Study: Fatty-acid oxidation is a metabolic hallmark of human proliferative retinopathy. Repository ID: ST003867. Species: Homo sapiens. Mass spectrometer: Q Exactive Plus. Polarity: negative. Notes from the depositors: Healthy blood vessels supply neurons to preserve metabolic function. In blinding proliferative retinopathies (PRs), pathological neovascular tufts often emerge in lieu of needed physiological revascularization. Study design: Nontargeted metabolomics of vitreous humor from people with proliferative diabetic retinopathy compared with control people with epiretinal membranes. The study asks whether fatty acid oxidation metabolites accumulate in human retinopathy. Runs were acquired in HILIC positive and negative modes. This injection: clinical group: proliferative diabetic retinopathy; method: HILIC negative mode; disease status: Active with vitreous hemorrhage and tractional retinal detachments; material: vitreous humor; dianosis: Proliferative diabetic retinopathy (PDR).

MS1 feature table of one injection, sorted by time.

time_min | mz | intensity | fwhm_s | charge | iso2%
1.51 | 265.164 | 1.5e5 | 5 | - | -
1.51 | 131.035 | 9.2e5 | 3 | - | -
1.52 | 239.078 | 1.5e5 | 7 | - | -
1.52 | 264.160 | 7.9e5 | 6 | - | -
1.52 | 256.059 | 5.0e5 | 18 | - | -
1.52 | 210.070 | 2.1e5 | 14 | - | -
1.52 | 171.078 | 1.5e5 | 3 | - | -
1.53 | 123.012 | 1.1e6 | 6 | - | -
1.53 | 321.101 | 2.4e5 | 20 | - | -
1.53 | 212.092 | 1.8e5 | 3 | - | -
1.53 | 211.065 | 1.4e5 | 1 | - | -
1.53 | 154.947 | 7.3e5 | 3 | - | -
1.53 | 153.017 | 1.7e5 | 2 | - | -
1.53 | 296.074 | 1.4e5 | 10 | - | -
1.54 | 111.020 | 7.5e5 | 3 | - | -
1.54 | 83.014 | 3.3e5 | 3 | - | -
1.54 | 114.028 | 1.3e5 | 2 | - | -
1.55 | 71.014 | 1.5e6 | 2 | - | -
1.55 | 131.035 | 9.0e5 | 1 | - | -
1.55 | 119.035 | 6.5e5 | 7 | - | -
1.55 | 245.064 | 9.6e5 | 15 | 1 | -
1.55 | 143.035 | 7.6e5 | 4 | - | -
1.55 | 154.947 | 6.0e5 | 1 | - | -
1.55 | 137.036 | 3.8e5 | 15 | - | -
1.55 | 125.024 | 1.6e5 | 5 | - | -
1.55 | 225.036 | 1.3e5 | 2 | - | -
1.56 | 258.056 | 1.7e5 | 13 | - | -
1.56 | 212.083 | 8.5e5 | 26 | - | -
1.56 | 111.020 | 9.4e5 | 1 | - | -
1.57 | 119.035 | 8.8e5 | 2 | - | -
1.57 | 100.934 | 7.7e5 | 13 | - | -
1.57 | 233.078 | 3.5e5 | 18 | 1 | -
1.57 | 163.056 | 3.3e5 | 4 | - | -
1.58 | 83.014 | 2.9e5 | 2 | - | -
1.58 | 125.024 | 1.8e5 | 1 | - | -
1.58 | 141.001 | 1.7e5 | 8 | - | -
1.58 | 258.075 | 1.4e5 | 4 | - | -
1.59 | 111.020 | 1.2e6 | 3 | - | -
1.60 | 143.035 | 1.2e6 | 3 | - | -
1.60 | 99.009 | 1.7e5 | 7 | - | -
1.60 | 143.046 | 3.7e5 | 17 | - | -
1.61 | 94.981 | 1.3e6 | 2 | - | -
1.61 | 131.035 | 1.0e6 | 4 | - | -
1.61 | 114.028 | 2.3e5 | 4 | - | -
1.61 | 129.019 | 2.1e5 | 4 | - | -
1.61 | 186.056 | 1.5e5 | 8 | - | -
1.62 | 153.017 | 4.4e5 | 6 | - | -
1.62 | 212.061 | 4.1e5 | 14 | - | -
1.62 | 163.055 | 2.5e5 | 2 | - | -
1.62 | 220.083 | 1.6e5 | 10 | - | -
1.62 | 211.082 | 1.5e5 | 13 | - | -
1.62 | 222.098 | 3.9e5 | 19 | - | -
1.62 | 105.989 | 1.5e5 | 5 | - | -
1.63 | 94.981 | 1.5e6 | 2 | - | -
1.63 | 83.014 | 2.9e5 | 2 | - | -
1.64 | 152.065 | 4.9e5 | 14 | - | -
1.64 | 114.028 | 2.3e5 | 1 | - | -
1.66 | 114.028 | 3.0e5 | 1 | - | -
1.66 | 94.981 | 1.6e6 | 9 | - | -
1.66 | 123.012 | 1.4e6 | 14 | - | -
1.67 | 154.947 | 8.9e5 | 12 | - | -
1.67 | 267.036 | 2.5e5 | 10 | - | -
1.67 | 149.046 | 9.1e5 | 7 | - | -
1.67 | 281.036 | 2.7e5 | 12 | - | -
1.67 | 302.045 | 2.4e5 | 10 | - | -
1.67 | 129.019 | 1.8e5 | 6 | - | -
1.67 | 200.057 | 1.5e5 | 4 | - | -
1.67 | 85.029 | 9.5e5 | 8 | - | -
1.67 | 125.024 | 3.0e5 | 6 | - | -
1.68 | 90.986 | 9.7e5 | 4 | - | -
1.68 | 306.058 | 2.7e5 | 11 | - | -
1.69 | 193.018 | 1.4e5 | 6 | - | -
1.70 | 279.039 | 8.2e5 | 12 | 1 | -
1.70 | 212.067 | 7.9e5 | 35 | - | -
1.70 | 219.046 | 2.2e5 | 12 | - | -
1.70 | 303.084 | 1.7e5 | 4 | - | -
1.70 | 76.970 | 1.2e6 | 3 | - | -
1.71 | 155.002 | 3.8e5 | 15 | - | -
1.72 | 83.014 | 2.8e5 | 6 | - | -
1.72 | 162.049 | 2.4e5 | 4 | - | -
1.72 | 109.996 | 1.8e5 | 5 | - | -
1.72 | 85.029 | 1.4e6 | 3 | - | -
1.73 | 238.039 | 2.5e5 | 12 | - | -
1.73 | 141.001 | 1.7e5 | 4 | - | -
1.74 | 110.025 | 1.4e5 | 7 | - | -
1.76 | 87.009 | 1.1e6 | 5 | - | -
1.76 | 100.934 | 8.8e5 | 3 | - | -
1.76 | 114.028 | 5.9e5 | 7 | - | -
1.76 | 368.125 | 1.6e5 | 5 | - | -
1.76 | 176.093 | 1.6e5 | 16 | - | -
1.76 | 212.059 | 1.3e5 | 2 | - | -
1.76 | 143.021 | 1.3e5 | 4 | - | -
1.77 | 179.048 | 2.2e5 | 3 | - | -
1.77 | 153.017 | 7.0e5 | 9 | - | -
1.77 | 222.135 | 2.2e5 | 14 | - | -
1.77 | 141.001 | 1.7e5 | 4 | - | -
1.78 | 217.048 | 5.9e5 | 13 | - | -
1.78 | 83.014 | 4.0e5 | 3 | - | -
1.78 | 183.076 | 1.8e5 | 13 | - | -
1.78 | 87.009 | 1.2e6 | 1 | - | -
1.78 | 212.092 | 2.2e5 | 20 | - | -
1.80 | 182.075 | 1.0e6 | 17 | - | -
1.80 | 125.024 | 6.6e5 | 6 | - | -
1.80 | 107.035 | 5.0e5 | 4 | - | -
1.80 | 155.002 | 3.5e5 | 2 | - | -
1.80 | 84.009 | 2.2e5 | 13 | - | -
1.81 | 253.093 | 3.1e5 | 24 | - | -
1.81 | 179.063 | 2.0e5 | 6 | - | -
1.81 | 83.014 | 5.2e5 | 2 | - | -
1.82 | 114.028 | 9.5e5 | 3 | - | -
1.84 | 369.121 | 4.5e5 | 9 | - | -
1.84 | 107.035 | 9.5e5 | 2 | - | -
1.84 | 155.002 | 3.6e5 | 6 | - | -
1.85 | 83.014 | 6.6e5 | 2 | - | -
1.85 | 164.058 | 2.2e5 | 7 | - | -
1.85 | 255.144 | 1.7e5 | 11 | - | -
1.85 | 113.028 | 1.3e5 | 3 | - | -
1.86 | 179.048 | 5.0e5 | 6 | - | -
1.87 | 98.036 | 1.4e5 | 1 | - | -
1.88 | 107.035 | 1.2e6 | 2 | - | -
1.88 | 83.014 | 8.0e5 | 2 | - | -
1.88 | 89.028 | 1.9e5 | 2 | - | -
1.89 | 89.021 | 4.0e5 | 6 | - | -
1.90 | 115.921 | 1.6e5 | 3 | - | -
1.90 | 75.009 | 2.9e5 | 8 | - | -
1.90 | 109.996 | 1.8e5 | 3 | - | -
1.90 | 564.346 | 1.3e5 | 4 | - | -
1.91 | 83.014 | 9.4e5 | 1 | - | -
1.91 | 110.976 | 1.3e5 | 2 | - | -
1.91 | 153.017 | 8.7e5 | 10 | - | -
1.91 | 101.934 | 1.5e5 | 5 | - | -
1.92 | 125.024 | 1.5e6 | 7 | - | -
1.92 | 144.038 | 1.2e6 | 7 | - | -
1.92 | 212.067 | 5.8e5 | 2 | - | -
1.92 | 119.038 | 3.5e5 | 2 | - | -
1.92 | 179.069 | 1.3e5 | 1 | - | -
1.93 | 113.027 | 3.8e5 | 3 | - | -
1.94 | 179.048 | 7.2e5 | 7 | - | -
1.94 | 155.002 | 2.9e5 | 2 | - | -
1.94 | 108.996 | 1.6e6 | 1 | - | -
1.94 | 217.038 | 1.6e5 | 9 | - | -
1.94 | 264.072 | 1.5e5 | 4 | - | -
1.95 | 293.176 | 2.3e5 | 5 | - | -
1.95 | 148.991 | 5.4e5 | 32 | - | -
1.95 | 212.061 | 2.6e5 | 3 | - | -
1.95 | 309.171 | 2.7e5 | 2 | - | -
1.96 | 119.039 | 2.2e5 | 6 | - | -
1.96 | 298.990 | 3.2e5 | 13 | - | -
1.97 | 108.996 | 1.6e6 | 5 | - | -
1.97 | 463.328 | 2.5e5 | 14 | - | -
1.97 | 435.297 | 2.2e5 | 6 | - | -
1.97 | 71.012 | 1.8e5 | 3 | - | -
1.97 | 73.018 | 1.6e5 | 1 | - | -
1.97 | 211.109 | 1.5e5 | 5 | - | -
1.97 | 201.038 | 4.9e5 | 19 | - | -
1.97 | 355.107 | 1.6e5 | 3 | - | -
1.97 | 595.137 | 1.4e5 | 4 | - | -
1.98 | 75.009 | 4.2e5 | 10 | - | -
1.98 | 133.051 | 1.5e5 | 3 | - | -
1.99 | 179.048 | 1.0e6 | 5 | - | -
1.99 | 179.063 | 7.4e5 | 16 | - | -
1.99 | 171.028 | 3.3e5 | 12 | - | -
1.99 | 119.031 | 2.5e5 | 2 | - | -
1.99 | 145.039 | 2.4e5 | 2 | - | -
1.99 | 114.028 | 1.7e6 | 2 | - | -
1.99 | 103.029 | 2.7e5 | 10 | - | -
1.99 | 112.986 | 1.7e5 | 7 | - | -
1.99 | 325.185 | 1.4e5 | 2 | - | -
2.00 | 102.028 | 1.3e6 | 9 | - | -
2.00 | 225.062 | 8.8e5 | 18 | - | -
2.00 | 299.099 | 6.4e5 | 11 | - | -
2.00 | 479.053 | 3.2e5 | 6 | - | -
2.00 | 71.050 | 1.7e5 | 4 | - | -
2.00 | 221.012 | 4.6e5 | 18 | - | -
2.01 | 280.979 | 1.7e5 | 2 | - | -
2.01 | 227.202 | 1.4e5 | 3 | - | -
2.01 | 449.292 | 1.3e5 | 2 | - | -
2.01 | 384.069 | 1.3e6 | 11 | - | -
2.01 | 72.017 | 9.6e5 | 16 | - | -
2.01 | 269.088 | 8.5e5 | 23 | - | -
2.01 | 240.081 | 6.9e5 | 13 | 1 | -
2.01 | 99.045 | 5.6e5 | 16 | - | -
2.01 | 118.981 | 4.3e5 | 17 | - | -
2.01 | 179.002 | 2.5e5 | 18 | - | -
2.01 | 309.171 | 2.2e5 | 3 | - | -
2.01 | 103.040 | 1.4e5 | 1 | - | -
2.02 | 264.160 | 2.5e5 | 5 | - | -
2.02 | 305.082 | 1.7e5 | 5 | - | -
2.02 | 73.029 | 1.1e6 | 16 | - | -
2.02 | 275.054 | 1.7e5 | 4 | - | -
2.02 | 117.019 | 1.5e5 | 3 | - | -
2.02 | 97.029 | 8.3e5 | 15 | - | -
2.02 | 121.039 | 3.4e5 | 12 | - | -
2.02 | 163.050 | 3.2e5 | 12 | - | -
2.02 | 381.102 | 2.0e5 | 5 | - | -
2.02 | 419.086 | 1.5e5 | 4 | - | -
2.02 | 133.039 | 1.3e5 | 2 | - | -
2.03 | 83.014 | 1.5e6 | 6 | - | -
2.03 | 261.059 | 8.5e5 | 18 | - | -
2.03 | 99.009 | 3.4e5 | 10 | - | -
